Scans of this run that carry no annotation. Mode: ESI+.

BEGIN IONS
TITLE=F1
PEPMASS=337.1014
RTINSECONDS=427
238.035 166
277.039 236
283.245 104
290.229 160
293.976 139
317.202 153
321.244 118
335.173 132
335.259 770
337.104 999
END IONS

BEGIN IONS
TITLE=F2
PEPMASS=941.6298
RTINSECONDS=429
177.090 34
177.114 38
193.104 34
267.165 42
285.280 32
349.220 38
363.205 32
395.326 33
409.270 37
432.237 34
471.241 58
475.313 54
477.273 36
491.319 44
515.260 92
585.890 37
663.413 32
680.433 39
711.714 36
732.493 34
747.221 37
790.168 32
809.576 36
885.939 32
937.711 51
938.039 43
939.611 71
941.640 999
END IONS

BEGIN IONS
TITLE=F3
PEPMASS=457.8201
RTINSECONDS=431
89.066 656
96.090 417
97.101 537
99.044 433
133.094 537
144.077 641
159.075 433
176.991 417
221.131 507
245.230 566
248.163 388
254.128 433
283.169 522
307.189 701
307.227 433
309.188 417
343.165 447
349.180 417
352.203 522
413.332 477
415.339 447
419.338 388
433.264 522
441.326 403
449.303 999
449.805 879
455.559 403
END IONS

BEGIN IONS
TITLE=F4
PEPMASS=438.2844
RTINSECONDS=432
85.099 173
89.061 145
97.099 151
109.104 151
123.116 201
133.085 301
145.070 167
157.104 156
185.132 128
202.894 179
219.034 206
225.075 145
232.139 167
276.161 184
297.242 151
327.211 234
329.177 128
337.167 234
340.290 134
369.302 156
383.255 128
398.221 134
405.278 173
407.973 184
418.347 145
427.780 156
436.287 128
438.285 999
END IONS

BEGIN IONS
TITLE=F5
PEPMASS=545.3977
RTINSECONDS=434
81.041 35
95.050 52
97.105 52
125.106 46
209.154 39
223.099 36
233.078 36
240.191 38
271.006 41
283.218 42
289.158 35
308.226 48
311.190 201
321.253 42
329.194 59
337.098 52
343.187 38
347.204 34
379.762 62
383.291 43
401.231 50
405.278 45
420.232 39
439.254 36
528.296 43
529.363 35
543.365 57
545.403 999
END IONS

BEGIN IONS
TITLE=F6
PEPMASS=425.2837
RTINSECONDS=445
109.099 149
121.083 198
123.017 66
133.083 99
151.096 206
153.019 429
167.174 149
191.176 124
194.978 83
203.004 231
242.198 264
249.193 149
280.009 173
280.226 132
299.174 248
324.324 116
331.276 91
347.319 248
348.321 248
365.203 157
367.196 264
381.280 74
406.360 124
423.277 239
423.339 206
423.376 140
425.286 999
END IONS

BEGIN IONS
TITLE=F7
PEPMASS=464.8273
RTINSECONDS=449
97.100 680
107.072 434
113.127 492
117.089 434
124.086 565
133.085 652
141.163 449
155.180 912
166.085 680
188.106 478
222.142 622
259.155 637
287.135 478
299.284 637
305.202 478
315.732 492
333.184 724
351.707 449
352.217 608
377.217 536
399.254 449
421.241 898
434.303 507
437.234 565
450.379 521
456.316 999
456.813 666
463.309 594
END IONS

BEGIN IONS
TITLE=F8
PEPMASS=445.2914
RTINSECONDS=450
83.084 59
85.104 78
89.061 119
95.087 52
99.121 80
107.070 72
133.083 159
147.113 70
173.094 54
177.113 70
191.096 63
217.107 96
233.077 65
248.094 70
253.252 54
277.104 70
293.723 85
305.184 80
329.189 80
335.206 59
348.196 80
355.229 59
427.342 72
434.761 59
435.321 54
437.235 54
443.239 59
445.295 999
END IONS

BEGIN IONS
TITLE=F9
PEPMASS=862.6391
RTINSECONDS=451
117.094 153
133.083 240
175.095 120
177.113 120
189.097 116
221.140 143
271.160 130
283.165 254
299.278 153
307.149 116
319.145 120
321.030 134
327.193 125
341.205 111
344.327 134
381.179 148
402.232 148
439.265 125
478.312 130
504.305 148
625.344 125
625.514 143
626.450 125
693.526 116
721.499 162
765.534 351
793.561 120
862.642 999
END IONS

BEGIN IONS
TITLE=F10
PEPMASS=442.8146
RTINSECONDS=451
83.084 396
89.056 999
133.084 587
177.115 444
188.132 365
228.163 333
231.008 523
240.147 634
287.149 587
315.226 523
325.110 349
329.191 539
330.711 555
333.192 380
337.060 571
339.287 365
343.316 428
378.187 365
384.116 491
393.205 476
397.243 444
405.269 587
420.202 587
426.397 365
427.347 349
428.765 365
434.312 539
440.347 380
END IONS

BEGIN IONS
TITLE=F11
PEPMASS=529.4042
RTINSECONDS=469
83.086 90
89.057 121
123.045 121
153.042 105
164.150 90
177.110 125
221.075 82
235.272 94
239.136 66
253.154 70
257.095 86
298.208 86
308.376 66
309.247 78
317.159 78
323.160 66
438.068 113
446.726 74
449.378 180
450.404 94
451.360 70
485.267 74
495.342 105
512.378 78
526.283 70
527.128 70
527.380 125
529.410 999
END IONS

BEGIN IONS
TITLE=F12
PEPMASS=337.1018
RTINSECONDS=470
97.101 138
147.063 101
196.902 97
200.168 110
203.043 170
217.081 87
217.139 97
259.855 74
287.270 129
293.248 239
294.139 87
295.257 74
307.258 129
312.826 83
319.163 97
319.287 157
335.082 87
335.260 143
337.106 999
END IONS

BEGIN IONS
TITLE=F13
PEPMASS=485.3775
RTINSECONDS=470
121.100 85
167.105 92
176.120 74
193.153 96
195.120 66
196.131 114
213.106 66
233.150 85
269.186 74
288.236 81
315.173 122
349.189 66
362.885 122
372.191 100
398.160 77
399.162 118
400.680 107
402.923 70
405.365 184
406.372 88
407.196 92
425.336 77
447.071 96
469.369 70
482.366 122
483.340 74
483.381 151
485.380 999
END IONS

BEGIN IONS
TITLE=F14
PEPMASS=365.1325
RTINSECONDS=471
263.097 207
363.268 119
365.135 999
END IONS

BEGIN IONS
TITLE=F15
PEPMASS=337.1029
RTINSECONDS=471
109.101 100
160.910 45
165.057 107
169.015 55
176.988 79
177.126 83
183.140 48
241.123 103
291.155 90
307.265 90
335.176 59
335.246 55
337.105 999
END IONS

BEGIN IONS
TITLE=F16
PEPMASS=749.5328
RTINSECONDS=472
133.076 40
191.107 36
199.040 40
211.087 35
233.083 33
275.165 32
283.154 42
313.277 35
319.187 36
337.108 39
363.109 32
377.227 43
423.326 83
423.367 43
431.284 33
445.359 46
454.767 36
459.289 32
496.291 32
563.428 37
629.462 47
695.447 33
731.520 39
745.494 39
746.336 44
747.479 50
747.583 32
749.537 999
END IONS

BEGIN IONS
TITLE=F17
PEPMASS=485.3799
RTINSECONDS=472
88.048 74
107.070 89
136.122 80
191.107 74
209.115 59
212.162 59
226.233 89
237.206 86
261.144 80
284.116 83
299.088 54
301.961 80
400.218 59
405.355 110
406.360 59
406.939 95
439.319 45
445.355 65
449.301 68
454.322 48
465.348 45
467.322 77
468.355 56
482.377 48
482.537 62
483.285 51
483.380 107
485.381 999
END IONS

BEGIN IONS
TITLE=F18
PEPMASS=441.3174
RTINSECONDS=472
89.059 175
90.974 92
97.099 112
111.116 131
119.085 155
137.134 131
141.163 116
153.088 121
159.169 131
167.177 112
173.160 150
179.181 126
199.138 121
201.175 150
226.173 92
259.174 141
291.219 97
299.267 126
309.254 150
361.335 102
362.351 131
394.861 116
409.324 97
425.456 92
426.317 155
439.252 121
439.348 116
441.315 999
END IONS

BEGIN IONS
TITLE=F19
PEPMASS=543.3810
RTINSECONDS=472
164.990 220
171.140 339
179.178 169
196.022 229
215.163 220
216.163 169
241.198 305
267.157 229
282.280 178
295.178 169
350.243 271
368.181 195
395.324 169
401.254 220
453.342 186
456.378 186
463.228 161
470.353 245
470.802 203
480.841 169
536.169 152
538.112 220
540.373 152
540.790 195
541.138 152
541.215 169
541.337 288
543.389 999
END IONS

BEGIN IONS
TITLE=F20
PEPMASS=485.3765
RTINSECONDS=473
122.104 124
165.090 90
173.152 136
195.119 140
201.037 83
274.779 87
299.075 75
338.096 57
402.672 106
405.361 117
406.373 53
424.310 132
427.306 53
464.339 53
465.365 72
467.253 60
467.287 60
469.442 53
480.025 38
480.745 30
482.366 64
482.520 109
483.382 79
483.417 147
485.382 999
END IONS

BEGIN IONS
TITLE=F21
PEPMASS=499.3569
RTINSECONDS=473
81.071 107
156.144 103
167.089 133
183.067 76
191.107 80
196.098 107
207.090 133
244.173 84
277.711 69
318.217 111
350.690 114
360.794 103
380.149 69
381.276 153
405.357 80
407.349 72
415.435 122
424.171 65
445.363 95
458.794 88
483.377 72
490.858 80
496.313 149
496.362 80
496.575 210
497.352 133
497.556 76
499.358 999
END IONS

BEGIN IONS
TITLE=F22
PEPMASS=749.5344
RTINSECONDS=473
182.079 202
184.069 135
184.108 97
273.002 94
305.163 131
321.237 86
367.104 109
369.183 79
369.252 94
383.309 90
423.359 82
427.368 90
431.267 105
519.493 90
520.310 82
533.332 150
580.885 94
617.340 82
629.459 225
729.491 82
732.285 86
734.248 187
744.928 82
745.510 82
745.569 86
745.939 127
747.466 97
749.538 999
END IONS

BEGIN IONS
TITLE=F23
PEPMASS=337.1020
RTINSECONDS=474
123.848 151
155.014 61
156.974 212
256.227 103
295.240 157
332.839 54
333.323 54
335.187 194
335.212 194
337.102 999
END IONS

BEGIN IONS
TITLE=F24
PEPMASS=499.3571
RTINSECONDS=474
85.064 211
95.086 266
143.067 238
158.968 165
177.091 238
187.131 247
193.108 293
208.103 211
223.098 192
252.878 302
271.326 403
272.325 312
289.150 192
297.231 202
373.215 211
377.211 257
381.289 385
382.288 247
389.368 238
425.340 202
466.319 284
479.331 229
481.343 174
484.704 284
496.572 412
497.280 522
497.344 257
499.357 999
END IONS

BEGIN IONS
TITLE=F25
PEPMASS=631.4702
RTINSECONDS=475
120.090 123
150.011 144
154.009 176
217.163 155
233.083 144
241.111 150
243.140 144
248.053 150
263.194 160
287.135 166
287.196 155
291.159 134
328.194 160
347.252 128
363.215 155
413.302 128
445.232 134
447.172 160
455.362 128
475.159 128
537.433 144
549.362 134
554.466 176
628.110 150
628.355 155
628.447 150
629.361 160
631.475 999
END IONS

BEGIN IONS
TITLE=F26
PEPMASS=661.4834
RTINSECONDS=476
137.099 49
159.137 52
165.098 54
175.138 44
192.075 47
236.094 49
255.173 60
266.100 50
273.160 62
283.144 44
287.078 49
287.152 59
297.235 49
331.149 55
337.107 105
338.106 47
345.274 44
349.275 45
381.354 52
388.944 55
390.258 44
445.304 44
541.410 75
542.417 60
558.230 67
659.418 64
659.459 47
661.485 999
END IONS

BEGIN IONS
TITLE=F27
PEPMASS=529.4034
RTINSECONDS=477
83.052 48
100.115 43
157.108 42
181.089 54
203.128 29
233.153 33
256.230 33
256.265 43
284.180 34
284.821 43
285.174 39
289.008 34
289.163 31
291.971 29
303.194 45
319.201 54
346.974 34
365.313 40
407.187 37
449.326 50
449.384 91
450.382 60
462.062 33
467.791 36
493.442 29
495.266 54
510.418 36
529.405 999
END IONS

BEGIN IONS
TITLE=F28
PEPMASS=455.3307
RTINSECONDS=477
111.086 170
157.108 165
179.111 132
197.016 137
252.277 110
267.861 143
303.017 126
395.320 66
399.246 99
431.312 77
431.858 82
432.392 93
432.475 66
432.968 115
433.727 49
434.063 66
446.839 60
450.086 60
452.756 159
453.265 93
453.313 88
453.321 110
453.339 93
455.336 999
END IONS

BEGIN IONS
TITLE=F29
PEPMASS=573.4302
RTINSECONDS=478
105.066 48
151.096 48
177.120 37
233.078 53
243.849 40
261.172 57
323.152 44
337.082 42
338.117 48
367.207 51
391.197 44
395.332 42
427.260 46
435.932 68
437.255 59
453.303 48
493.405 48
494.402 48
505.051 44
511.327 38
533.851 40
540.294 46
553.422 44
568.406 42
570.501 42
570.617 48
571.421 48
573.430 999
END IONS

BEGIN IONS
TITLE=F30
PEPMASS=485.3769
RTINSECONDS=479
81.031 108
115.111 78
117.089 90
139.069 38
173.150 153
175.128 42
178.148 44
185.130 53
191.104 42
191.162 39
199.169 44
214.153 46
231.189 40
233.175 36
248.200 46
250.196 39
313.195 36
320.216 35
329.238 40
371.238 43
426.330 43
427.297 42
429.292 43
446.310 40
447.285 54
463.163 40
483.531 38
485.379 999
END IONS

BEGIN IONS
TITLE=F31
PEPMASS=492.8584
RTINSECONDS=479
82.037 266
115.112 367
162.135 312
173.096 266
173.153 999
177.147 275
179.103 229
184.890 229
230.110 275
250.209 247
269.319 229
270.310 614
291.073 238
311.141 275
311.218 358
331.214 339
371.235 275
388.280 257
449.178 293
453.332 238
477.396 247
490.359 330
491.335 293
END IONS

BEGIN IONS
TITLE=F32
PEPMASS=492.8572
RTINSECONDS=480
81.030 308
82.035 243
97.105 327
115.111 999
116.117 233
117.089 233
131.124 355
165.088 252
173.155 794
174.165 243
175.131 345
193.156 271
214.159 336
215.122 233
231.192 252
233.184 252
249.205 233
252.875 243
270.314 625
272.703 318
308.246 252
359.256 290
369.259 280
445.826 261
475.376 271
487.286 271
489.350 252
491.140 271
END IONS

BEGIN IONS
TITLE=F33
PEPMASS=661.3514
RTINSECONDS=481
117.114 192
127.078 144
135.110 150
173.157 150
175.130 150
176.978 150
181.124 134
183.142 144
231.202 150
243.125 192
289.228 139
294.180 176
353.212 155
365.264 171
399.764 160
417.235 176
429.276 155
445.346 166
496.371 139
533.829 128
539.596 128
541.281 144
541.407 337
551.317 128
643.385 134
658.387 128
659.445 176
661.355 999
END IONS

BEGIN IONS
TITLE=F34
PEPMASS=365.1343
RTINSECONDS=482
82.945 305
180.110 186
243.098 144
244.154 68
244.843 119
252.872 229
254.951 51
264.133 229
321.105 212
321.287 186
345.164 220
359.200 127
360.072 110
363.220 161
363.256 186
363.282 212
365.135 999
END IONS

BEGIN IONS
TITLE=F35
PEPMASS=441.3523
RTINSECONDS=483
149.177 70
184.884 84
207.137 98
215.193 74
219.102 98
255.116 56
259.082 67
312.045 91
317.252 74
319.053 70
329.272 98
356.755 46
361.147 56
361.332 113
391.325 102
429.327 39
439.112 53
439.312 113
439.371 46
441.356 999
END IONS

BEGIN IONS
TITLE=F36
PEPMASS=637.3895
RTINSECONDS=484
156.109 143
195.118 214
196.112 149
204.149 143
216.917 162
217.140 175
245.192 149
257.105 188
336.783 149
338.117 143
365.147 234
366.697 156
395.385 149
405.190 162
421.261 331
458.044 156
471.279 149
493.292 292
494.289 169
531.298 188
559.417 500
566.392 162
587.442 156
599.483 143
635.385 182
635.463 175
635.581 169
637.388 999
END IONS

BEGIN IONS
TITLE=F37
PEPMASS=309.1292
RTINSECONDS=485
119.084 27
133.990 32
171.986 34
193.874 20
211.177 44
255.871 20
262.885 42
271.095 35
306.115 14
306.139 24
307.138 39
309.131 999
END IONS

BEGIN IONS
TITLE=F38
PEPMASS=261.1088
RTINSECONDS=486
245.155 111
261.110 999
END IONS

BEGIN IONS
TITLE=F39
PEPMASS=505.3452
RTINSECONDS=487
85.064 100
101.062 108
117.091 62
149.135 121
175.134 100
185.888 67
233.178 87
237.004 83
241.090 96
242.856 42
243.154 83
260.925 117
261.102 121
269.190 104
427.339 92
428.344 67
429.343 117
467.301 121
502.344 129
503.273 79
503.322 87
503.367 71
505.350 999
END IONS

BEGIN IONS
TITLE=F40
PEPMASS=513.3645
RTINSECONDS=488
95.086 164
101.096 196
115.078 196
115.113 461
117.092 619
123.041 196
173.153 999
174.154 183
175.131 177
176.131 158
182.090 164
191.146 158
231.197 158
232.205 171
233.164 190
291.197 164
307.261 348
311.232 164
349.177 164
349.259 259
369.255 164
371.246 177
393.283 177
398.279 196
430.281 266
445.312 202
457.033 164
485.339 196
END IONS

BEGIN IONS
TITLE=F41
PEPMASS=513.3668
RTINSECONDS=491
75.050 114
77.060 108
81.032 706
101.097 219
115.113 500
117.092 592
135.109 194
157.126 163
173.110 111
173.155 999
174.155 139
175.132 444
189.147 139
231.197 389
232.198 250
233.175 570
243.174 160
249.206 271
291.213 234
292.222 108
347.246 102
347.284 170
348.286 111
349.260 219
429.291 182
430.279 105
467.831 194
488.329 151
END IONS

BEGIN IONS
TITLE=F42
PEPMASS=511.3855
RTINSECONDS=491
81.033 173
81.075 168
115.073 275
115.111 808
116.113 252
117.090 481
118.091 252
153.054 182
173.153 999
175.134 705
175.155 168
176.137 308
177.153 168
181.049 177
193.148 177
231.197 308
233.174 308
234.179 210
255.161 173
289.236 201
311.216 290
347.276 196
371.232 196
425.313 177
445.344 219
503.347 177
508.589 238
509.350 173
END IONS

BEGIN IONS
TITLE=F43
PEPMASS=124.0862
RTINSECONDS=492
105.953 85
124.089 999
END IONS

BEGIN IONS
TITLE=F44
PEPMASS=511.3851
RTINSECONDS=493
101.092 261
115.112 427
135.103 203
157.099 195
173.153 999
175.135 449
191.163 210
195.062 210
209.107 195
231.200 348
233.174 195
234.189 203
235.190 195
247.101 195
251.184 224
253.139 246
273.181 224
284.816 188
291.214 232
314.206 239
342.188 253
408.307 210
423.238 188
429.275 224
456.810 217
508.580 239
509.341 195
509.406 203
END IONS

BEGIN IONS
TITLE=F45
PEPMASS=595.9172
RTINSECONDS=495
81.032 523
89.059 833
95.050 999
97.062 690
123.114 666
135.101 666
161.120 571
173.118 690
215.166 714
217.110 809
233.178 595
293.184 619
310.211 690
311.310 642
312.956 571
341.171 547
393.201 738
443.336 666
447.269 738
455.039 571
461.246 833
515.396 761
515.438 547
529.169 571
551.392 666
575.432 547
587.422 523
593.441 547
END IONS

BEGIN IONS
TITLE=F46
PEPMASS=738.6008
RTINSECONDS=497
145.122 999
146.126 313
184.076 269
200.115 235
215.140 252
218.180 191
231.121 261
289.232 625
291.240 226
301.269 243
339.137 226
339.181 200
359.230 226
377.297 182
390.265 261
415.314 217
433.344 191
470.293 243
477.355 226
552.375 191
649.526 304
653.238 200
718.678 295
722.508 252
722.545 235
735.446 209
735.518 252
736.523 365
END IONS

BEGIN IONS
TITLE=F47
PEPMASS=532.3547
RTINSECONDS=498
83.088 214
89.049 229
97.072 175
103.076 191
117.096 221
133.086 198
141.165 183
162.910 244
169.119 137
173.160 252
176.142 236
177.113 153
233.190 153
239.148 236
277.144 153
279.164 191
288.196 145
291.223 183
309.205 214
309.720 267
314.706 153
327.268 259
350.269 244
377.228 191
420.206 175
529.270 145
529.884 198
532.358 999
END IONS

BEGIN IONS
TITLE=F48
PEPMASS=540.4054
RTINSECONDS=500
81.031 339
101.099 122
102.087 122
115.111 999
116.113 257
117.090 504
118.094 112
173.153 989
175.132 542
176.139 166
185.137 250
191.170 115
231.195 335
233.174 342
234.178 220
252.188 132
301.726 129
307.246 156
313.201 132
329.232 115
347.288 112
371.236 139
387.266 108
407.303 163
427.304 183
429.281 142
465.340 112
485.343 176
END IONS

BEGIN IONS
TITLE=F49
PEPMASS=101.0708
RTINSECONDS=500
101.071 999
101.092 342
END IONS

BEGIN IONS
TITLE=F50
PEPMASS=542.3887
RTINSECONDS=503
81.031 272
101.097 256
115.071 130
115.111 975
116.114 126
117.091 300
157.128 130
159.137 126
160.138 138
173.150 999
174.157 207
175.130 617
214.153 126
231.193 451
232.197 183
233.174 430
233.214 126
256.096 126
289.243 231
292.212 207
311.209 130
406.336 134
429.283 215
445.310 191
485.331 154
487.323 171
503.347 162
539.390 134
END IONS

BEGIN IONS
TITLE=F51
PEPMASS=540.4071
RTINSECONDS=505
81.035 250
101.095 203
102.097 226
115.074 320
115.112 476
115.134 250
117.090 468
120.092 226
133.081 195
173.154 999
174.160 242
175.133 172
191.160 226
204.120 211
233.171 500
247.179 219
250.206 219
281.294 234
283.288 203
305.135 187
309.223 180
313.192 187
360.730 180
369.260 180
419.227 219
427.310 234
505.374 180
531.687 219
END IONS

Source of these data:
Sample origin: Homo sapiens
Instrument: maXis
Time: Week 4
Clinical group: healthy
Method: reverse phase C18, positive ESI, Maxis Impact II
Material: skin swab, lower back
Study: Lululemon clothes study
Keywords: clothes, beauty
